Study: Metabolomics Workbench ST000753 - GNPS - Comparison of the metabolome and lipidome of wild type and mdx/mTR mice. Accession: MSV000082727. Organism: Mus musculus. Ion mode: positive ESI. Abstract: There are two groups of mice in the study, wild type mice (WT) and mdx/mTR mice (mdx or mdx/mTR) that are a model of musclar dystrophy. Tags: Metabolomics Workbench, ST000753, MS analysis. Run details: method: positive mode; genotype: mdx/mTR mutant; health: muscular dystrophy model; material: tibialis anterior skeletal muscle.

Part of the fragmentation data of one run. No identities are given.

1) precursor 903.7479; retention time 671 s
601.5179 <4.29%>
602.5218 <8.40%>
603.5336 <53.46%>
604.5369 <100.00%>
605.5497 <3.97%>
606.5504 <5.60%>
886.7969 <6.36%>

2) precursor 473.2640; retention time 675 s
59.0620 <10.04%>
88.1124 <7.84%>
88.1241 <2.42%>
301.1353 <4.64%>
301.1514 <1.55%>
357.1560 <7.59%>
413.2549 <15.99%>
413.2668 <6.15%>
413.2773 <2.72%>
413.2888 <0.91%>
414.2683 <2.72%>
455.3228 <3.81%>
456.3482 <3.81%>
473.2639 <100.00%>

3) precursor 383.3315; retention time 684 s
301.1405 <100.00%>
383.3305 <78.32%>

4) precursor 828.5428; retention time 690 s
369.3513 <0.70%>
623.5056 <1.19%>
645.4830 <10.33%>
743.4717 <0.70%>
768.5125 <0.52%>
769.4799 <12.30%>
828.5507 <100.00%>

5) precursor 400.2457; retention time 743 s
88.1122 <100.00%>
102.1292 <3.71%>
128.9549 <3.34%>
173.0978 <3.09%>
210.9497 <5.98%>
212.9792 <3.43%>
238.9529 <6.59%>
271.1507 <5.32%>
279.9258 <3.93%>
285.0192 <3.47%>
301.1380 <3.82%>
301.1583 <4.08%>
311.2973 <7.26%>
315.1901 <4.17%>
318.1171 <5.76%>
339.9424 <9.75%>
339.9763 <5.96%>
340.3589 <6.23%>
341.0835 <10.58%>
355.9566 <3.33%>
359.1435 <8.91%>
359.2517 <4.18%>
365.3352 <4.49%>
381.9286 <4.02%>
382.3088 <4.31%>
382.3192 <11.49%>
383.2134 <9.20%>
383.2812 <4.60%>
383.3092 <4.89%>
383.3712 <5.47%>
400.2481 <96.14%>
